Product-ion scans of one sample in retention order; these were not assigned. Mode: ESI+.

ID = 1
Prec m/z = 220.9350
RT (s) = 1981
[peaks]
{59.050, 0.20}
{87.045, 0.33}
{90.977, 1.00}
{101.060, 0.14}
//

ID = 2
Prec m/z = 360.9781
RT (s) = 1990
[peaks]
{72.081, 0.06}
{88.022, 0.22}
{116.053, 0.94}
{118.049, 0.06}
{163.075, 0.04}
{164.079, 0.03}
{229.973, 0.04}
{231.971, 0.24}
{360.978, 1.00}
//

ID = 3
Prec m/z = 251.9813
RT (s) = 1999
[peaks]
{59.050, 0.10}
{80.948, 0.17}
{101.060, 0.35}
{116.053, 0.10}
{148.025, 0.09}
{177.975, 0.06}
{228.965, 1.00}
{251.981, 0.15}
//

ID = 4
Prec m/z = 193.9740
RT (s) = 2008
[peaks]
{58.066, 0.38}
{59.050, 1.00}
{60.053, 0.46}
{101.060, 0.51}
{107.960, 0.10}
{108.962, 0.33}
{111.985, 0.08}
{130.017, 0.45}
{135.044, 0.99}
{135.117, 0.07}
{152.947, 0.54}
{170.959, 0.52}
{170.974, 0.35}
{193.975, 0.07}
//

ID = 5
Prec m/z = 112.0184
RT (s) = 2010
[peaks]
{70.066, 0.06}
{89.003, 1.00}
{98.008, 0.42}
//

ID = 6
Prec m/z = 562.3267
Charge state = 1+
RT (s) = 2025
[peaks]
{77.006, 0.14}
{89.060, 0.09}
{95.016, 0.27}
{117.073, 0.08}
{145.068, 0.34}
{147.047, 1.00}
{161.100, 0.08}
{165.058, 0.06}
{189.094, 0.20}
{191.073, 0.18}
{235.100, 0.10}
{239.096, 0.07}
{365.199, 0.51}
{562.327, 0.09}
//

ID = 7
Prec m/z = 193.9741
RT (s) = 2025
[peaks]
{58.066, 0.25}
{59.050, 0.94}
{60.053, 0.56}
{101.060, 0.36}
{108.961, 0.37}
{130.017, 0.56}
{135.044, 1.00}
{135.117, 0.13}
{141.970, 0.09}
{142.979, 0.10}
{148.028, 0.09}
{152.947, 0.55}
{170.958, 0.45}
{170.973, 0.31}
//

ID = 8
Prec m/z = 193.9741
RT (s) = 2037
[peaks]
{58.066, 0.45}
{59.050, 0.87}
{60.053, 0.37}
{101.060, 0.52}
{108.961, 0.39}
{130.017, 0.58}
{135.044, 1.00}
{141.971, 0.14}
{142.978, 0.12}
{148.027, 0.14}
{152.948, 0.38}
{170.958, 0.50}
{170.974, 0.34}
{193.975, 0.11}
//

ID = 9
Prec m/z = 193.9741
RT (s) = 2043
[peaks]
{58.066, 0.32}
{59.050, 1.00}
{60.053, 0.41}
{101.061, 0.48}
{103.076, 0.09}
{108.962, 0.46}
{125.964, 0.08}
{129.956, 0.08}
{130.017, 0.73}
{135.044, 0.81}
{148.028, 0.11}
{152.948, 0.54}
{170.958, 0.49}
{170.974, 0.31}
//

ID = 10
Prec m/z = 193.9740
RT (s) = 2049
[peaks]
{58.066, 0.28}
{59.050, 1.00}
{60.053, 0.34}
{101.060, 0.33}
{107.960, 0.08}
{108.962, 0.31}
{125.964, 0.07}
{130.017, 0.61}
{135.044, 0.72}
{141.970, 0.12}
{148.028, 0.08}
{152.948, 0.38}
{170.959, 0.36}
{170.973, 0.27}
//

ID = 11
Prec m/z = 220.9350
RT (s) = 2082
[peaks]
{59.050, 0.28}
{80.948, 0.08}
{87.045, 0.41}
{90.977, 1.00}
{101.060, 0.13}
//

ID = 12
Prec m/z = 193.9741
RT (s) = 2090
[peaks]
{58.066, 0.38}
{59.050, 1.00}
{60.053, 0.33}
{101.060, 0.50}
{108.962, 0.45}
{130.017, 0.53}
{135.044, 0.96}
{142.989, 0.07}
{148.028, 0.12}
{152.948, 0.38}
{155.975, 0.08}
{170.959, 0.54}
{170.973, 0.31}
{177.113, 0.08}
//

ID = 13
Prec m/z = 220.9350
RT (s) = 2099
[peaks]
{59.050, 0.24}
{80.949, 0.05}
{87.045, 0.37}
{90.977, 1.00}
{101.060, 0.14}
//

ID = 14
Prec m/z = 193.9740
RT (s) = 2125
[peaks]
{58.066, 0.34}
{59.050, 1.00}
{60.053, 0.34}
{101.060, 0.47}
{108.962, 0.32}
{125.964, 0.09}
{130.017, 0.53}
{135.044, 0.97}
{135.117, 0.12}
{148.028, 0.10}
{152.947, 0.40}
{170.958, 0.43}
{170.972, 0.18}
{193.974, 0.08}
//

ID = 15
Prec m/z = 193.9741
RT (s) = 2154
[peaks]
{58.066, 0.26}
{59.050, 1.00}
{60.053, 0.47}
{101.060, 0.54}
{103.076, 0.09}
{108.961, 0.37}
{112.006, 0.10}
{130.017, 0.48}
{135.044, 0.78}
{148.027, 0.12}
{152.947, 0.40}
{170.959, 0.51}
{170.973, 0.09}
{193.974, 0.07}
//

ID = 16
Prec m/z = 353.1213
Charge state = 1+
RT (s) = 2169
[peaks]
{57.071, 0.13}
{59.991, 0.07}
{88.022, 0.09}
{89.043, 0.03}
{116.053, 0.77}
{148.025, 0.06}
{172.116, 1.00}
{204.088, 0.26}
//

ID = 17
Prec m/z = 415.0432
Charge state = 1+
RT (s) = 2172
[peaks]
{57.071, 0.09}
{59.991, 0.07}
{80.948, 0.03}
{88.022, 0.09}
{90.977, 0.03}
{116.053, 0.71}
{128.144, 0.07}
{172.116, 0.42}
{229.973, 0.17}
{286.035, 0.03}
{288.922, 0.02}
{415.043, 1.00}
//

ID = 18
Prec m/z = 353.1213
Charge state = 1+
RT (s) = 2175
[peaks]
{57.071, 0.13}
{59.991, 0.07}
{88.022, 0.08}
{89.043, 0.03}
{116.053, 0.71}
{148.025, 0.05}
{172.116, 1.00}
{204.088, 0.26}
//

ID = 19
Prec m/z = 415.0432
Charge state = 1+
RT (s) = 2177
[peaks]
{57.071, 0.09}
{59.991, 0.06}
{80.948, 0.03}
{88.022, 0.08}
{90.977, 0.04}
{116.053, 0.58}
{128.144, 0.07}
{172.116, 0.37}
{220.934, 0.03}
{229.972, 0.16}
{286.035, 0.02}
{415.043, 1.00}
//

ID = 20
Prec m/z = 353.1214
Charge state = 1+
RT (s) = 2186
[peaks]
{57.071, 0.12}
{59.991, 0.08}
{88.022, 0.08}
{89.043, 0.04}
{116.053, 0.76}
{148.025, 0.06}
{172.116, 1.00}
{204.088, 0.25}
//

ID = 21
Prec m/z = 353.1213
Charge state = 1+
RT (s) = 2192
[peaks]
{57.071, 0.17}
{59.991, 0.08}
{88.022, 0.09}
{89.042, 0.04}
{116.053, 0.77}
{148.025, 0.07}
{172.116, 1.00}
{204.088, 0.27}
//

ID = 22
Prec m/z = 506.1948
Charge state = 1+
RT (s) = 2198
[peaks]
{82.066, 0.38}
{214.123, 0.05}
{236.105, 0.18}
{293.079, 0.08}
{305.078, 0.03}
{425.136, 0.37}
{506.194, 1.00}
//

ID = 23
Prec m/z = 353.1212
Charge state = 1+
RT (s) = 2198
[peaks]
{57.071, 0.14}
{59.991, 0.07}
{88.022, 0.07}
{116.053, 0.72}
{148.025, 0.06}
{172.116, 1.00}
{204.088, 0.25}
//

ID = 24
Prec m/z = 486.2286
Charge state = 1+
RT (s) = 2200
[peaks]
{82.066, 1.00}
{105.070, 0.04}
{205.086, 0.12}
{214.123, 0.57}
{319.133, 0.08}
{337.144, 0.20}
{354.171, 0.05}
//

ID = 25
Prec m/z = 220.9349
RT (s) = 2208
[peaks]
{59.050, 0.31}
{80.949, 0.11}
{87.045, 0.40}
{90.977, 1.00}
{101.060, 0.18}
//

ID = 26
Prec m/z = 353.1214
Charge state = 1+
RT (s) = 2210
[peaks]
{57.071, 0.14}
{59.991, 0.08}
{88.022, 0.08}
{116.053, 0.68}
{148.025, 0.05}
{172.116, 1.00}
{204.088, 0.24}
//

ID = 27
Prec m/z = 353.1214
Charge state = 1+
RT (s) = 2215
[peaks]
{57.071, 0.14}
{59.991, 0.08}
{88.022, 0.09}
{89.042, 0.03}
{116.053, 0.78}
{148.025, 0.06}
{172.116, 1.00}
{204.088, 0.26}
//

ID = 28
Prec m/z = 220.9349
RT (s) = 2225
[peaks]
{59.050, 0.25}
{80.948, 0.09}
{87.045, 0.44}
{90.977, 1.00}
{101.060, 0.15}
//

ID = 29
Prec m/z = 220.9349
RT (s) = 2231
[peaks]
{59.050, 0.26}
{80.948, 0.09}
{87.045, 0.38}
{90.977, 1.00}
{101.060, 0.17}
//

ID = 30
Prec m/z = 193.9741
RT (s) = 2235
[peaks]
{58.066, 0.26}
{59.050, 1.00}
{60.053, 0.45}
{101.060, 0.48}
{103.076, 0.06}
{108.961, 0.27}
{130.017, 0.51}
{130.895, 0.05}
{135.044, 0.71}
{148.028, 0.12}
{152.948, 0.33}
{170.960, 0.49}
{170.973, 0.11}
{177.113, 0.06}
//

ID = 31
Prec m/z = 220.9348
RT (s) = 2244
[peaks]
{59.050, 0.36}
{80.948, 0.11}
{87.045, 0.51}
{90.977, 1.00}
{101.060, 0.20}
//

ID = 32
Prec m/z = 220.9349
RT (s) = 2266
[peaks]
{59.050, 0.25}
{80.949, 0.07}
{87.045, 0.39}
{90.977, 1.00}
{101.060, 0.18}
//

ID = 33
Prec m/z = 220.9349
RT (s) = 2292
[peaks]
{59.050, 0.24}
{80.949, 0.08}
{87.045, 0.39}
{90.977, 1.00}
{101.060, 0.20}
//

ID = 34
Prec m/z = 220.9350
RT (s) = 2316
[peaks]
{59.050, 0.30}
{80.948, 0.09}
{87.045, 0.55}
{90.977, 1.00}
{101.060, 0.21}
//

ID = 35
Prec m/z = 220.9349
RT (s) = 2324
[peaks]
{59.050, 0.34}
{80.948, 0.12}
{87.045, 0.44}
{90.977, 1.00}
{101.060, 0.23}
//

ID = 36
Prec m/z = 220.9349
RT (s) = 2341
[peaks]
{59.050, 0.31}
{80.948, 0.08}
{87.045, 0.53}
{90.977, 1.00}
{101.060, 0.19}
//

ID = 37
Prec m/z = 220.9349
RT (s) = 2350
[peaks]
{59.050, 0.28}
{80.948, 0.09}
{87.045, 0.43}
{90.977, 1.00}
{101.060, 0.22}
//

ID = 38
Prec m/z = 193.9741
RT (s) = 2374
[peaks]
{58.066, 0.33}
{59.050, 1.00}
{60.053, 0.39}
{101.060, 0.42}
{107.961, 0.05}
{108.961, 0.22}
{130.017, 0.55}
{135.045, 0.72}
{135.117, 0.05}
{141.886, 0.05}
{150.815, 0.05}
{152.948, 0.23}
{170.958, 0.33}
{177.112, 0.11}
//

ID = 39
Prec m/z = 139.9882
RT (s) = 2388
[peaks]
{55.006, 0.03}
{57.936, 0.08}
{58.066, 0.05}
{70.066, 0.03}
{74.097, 0.53}
{76.106, 0.03}
{98.985, 0.08}
{99.055, 0.04}
{112.087, 0.04}
{116.972, 1.00}
{122.043, 0.24}
{122.060, 0.06}
{139.988, 0.12}
//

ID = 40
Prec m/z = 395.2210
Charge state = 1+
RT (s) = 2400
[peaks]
{89.060, 0.09}
{158.995, 0.17}
{173.011, 0.22}
{174.990, 0.25}
{177.005, 0.17}
{189.006, 0.33}
{195.123, 0.30}
{196.126, 0.23}
{313.167, 0.38}
{331.178, 1.00}
{349.189, 0.54}
{354.193, 0.37}
{367.200, 0.17}
{372.205, 0.24}
//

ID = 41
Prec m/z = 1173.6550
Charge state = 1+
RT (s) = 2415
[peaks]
{313.181, 0.46}
{553.390, 1.00}
{643.253, 0.29}
//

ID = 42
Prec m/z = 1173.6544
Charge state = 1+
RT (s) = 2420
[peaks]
{313.181, 0.45}
{553.390, 1.00}
{643.253, 0.30}
//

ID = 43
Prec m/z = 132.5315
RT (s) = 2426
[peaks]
{74.024, 0.08}
{79.997, 0.05}
{86.097, 0.03}
{87.056, 0.07}
{88.005, 0.06}
{89.003, 1.00}
{97.010, 0.04}
{98.008, 0.47}
{100.015, 0.04}
{101.012, 0.07}
{112.018, 0.14}
{114.092, 0.04}
{117.960, 0.18}
{118.968, 0.04}
//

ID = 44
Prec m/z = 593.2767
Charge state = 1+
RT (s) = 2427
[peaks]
{60.056, 0.24}
{105.001, 0.02}
{461.234, 0.02}
{532.411, 0.03}
{533.255, 0.37}
{593.277, 1.00}
//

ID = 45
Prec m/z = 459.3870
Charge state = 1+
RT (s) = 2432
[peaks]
{55.019, 0.21}
{57.071, 0.47}
{71.086, 0.55}
{73.029, 1.00}
{85.102, 0.37}
{99.117, 0.09}
{105.001, 0.06}
{113.133, 0.05}
{169.195, 0.06}
{219.177, 0.07}
{241.216, 0.13}
{273.189, 0.41}
{291.200, 0.06}
{459.387, 0.45}
//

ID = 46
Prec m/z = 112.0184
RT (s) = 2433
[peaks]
{70.066, 0.07}
{71.061, 0.04}
{89.003, 1.00}
{98.008, 0.57}
//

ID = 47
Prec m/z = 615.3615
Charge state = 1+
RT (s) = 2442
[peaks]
{89.061, 0.08}
{160.958, 0.09}
{178.969, 0.19}
{196.979, 0.05}
{243.164, 0.12}
{261.173, 0.07}
{287.134, 0.05}
{297.173, 0.07}
{329.146, 0.61}
{347.157, 0.24}
{370.174, 0.06}
{375.152, 0.08}
{401.168, 0.28}
{615.361, 1.00}
//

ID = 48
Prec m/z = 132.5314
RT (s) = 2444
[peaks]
{74.024, 0.09}
{79.997, 0.04}
{86.097, 0.06}
{87.056, 0.08}
{88.005, 0.05}
{89.003, 1.00}
{98.008, 0.50}
{101.012, 0.06}
{107.013, 0.04}
{112.018, 0.12}
{114.092, 0.04}
{117.960, 0.18}
{118.968, 0.04}
//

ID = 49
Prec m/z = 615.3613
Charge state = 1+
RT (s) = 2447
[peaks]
{89.060, 0.08}
{160.958, 0.12}
{178.969, 0.25}
{196.979, 0.06}
{243.163, 0.17}
{261.174, 0.09}
{297.173, 0.08}
{311.136, 0.09}
{329.146, 0.79}
{347.157, 0.32}
{351.185, 0.06}
{375.151, 0.08}
{401.168, 0.31}
{615.361, 1.00}
//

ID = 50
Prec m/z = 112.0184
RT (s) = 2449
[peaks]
{70.066, 0.10}
{82.070, 0.05}
{89.003, 1.00}
{98.008, 0.72}
{100.011, 0.06}
//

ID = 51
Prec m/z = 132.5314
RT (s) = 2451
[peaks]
{74.024, 0.10}
{79.997, 0.03}
{86.097, 0.06}
{87.056, 0.08}
{88.005, 0.08}
{89.003, 1.00}
{97.010, 0.04}
{98.008, 0.52}
{100.015, 0.04}
{101.012, 0.08}
{112.018, 0.15}
{114.092, 0.04}
{117.960, 0.20}
{118.968, 0.04}
//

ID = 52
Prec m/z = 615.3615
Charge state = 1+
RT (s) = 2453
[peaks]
{89.060, 0.07}
{133.086, 0.07}
{160.958, 0.10}
{178.969, 0.20}
{243.163, 0.13}
{261.173, 0.09}
{305.146, 0.05}
{329.146, 0.65}
{347.157, 0.24}
{351.184, 0.05}
{370.172, 0.06}
{375.151, 0.09}
{401.168, 0.28}
{615.361, 1.00}
//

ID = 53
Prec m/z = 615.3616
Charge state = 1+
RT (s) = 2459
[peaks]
{89.060, 0.08}
{128.986, 0.06}
{133.086, 0.06}
{160.958, 0.11}
{178.969, 0.19}
{196.979, 0.07}
{243.164, 0.12}
{261.173, 0.08}
{297.173, 0.06}
{329.146, 0.75}
{347.156, 0.29}
{375.150, 0.07}
{401.168, 0.31}
{615.361, 1.00}
//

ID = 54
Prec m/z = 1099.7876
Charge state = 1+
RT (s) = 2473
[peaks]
{313.181, 0.49}
{553.390, 1.00}
{569.366, 0.24}
//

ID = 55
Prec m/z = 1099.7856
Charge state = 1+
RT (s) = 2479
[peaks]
{313.181, 0.46}
{553.390, 1.00}
{569.367, 0.16}
//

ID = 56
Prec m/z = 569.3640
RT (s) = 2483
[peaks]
{279.193, 1.00}
{313.181, 0.12}
{329.178, 0.85}
//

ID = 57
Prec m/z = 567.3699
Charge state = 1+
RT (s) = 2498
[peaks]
{277.178, 1.00}
{327.160, 0.68}
{567.369, 0.67}
//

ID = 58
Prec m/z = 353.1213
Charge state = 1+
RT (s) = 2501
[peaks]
{57.071, 0.15}
{59.991, 0.06}
{88.022, 0.08}
{89.043, 0.03}
{116.053, 0.72}
{148.025, 0.05}
{172.116, 1.00}
{204.088, 0.26}
{312.326, 0.04}
//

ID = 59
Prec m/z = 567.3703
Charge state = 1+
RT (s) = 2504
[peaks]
{277.178, 1.00}
{327.160, 0.59}
{567.370, 0.64}
//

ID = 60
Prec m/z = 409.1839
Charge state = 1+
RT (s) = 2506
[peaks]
{57.071, 0.14}
{59.991, 0.07}
{116.053, 0.42}
{172.116, 1.00}
{204.088, 0.16}
//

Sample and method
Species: Piper methysticum
MS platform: Q Exactive
Sample: material: leaf; strain: Issa
Title: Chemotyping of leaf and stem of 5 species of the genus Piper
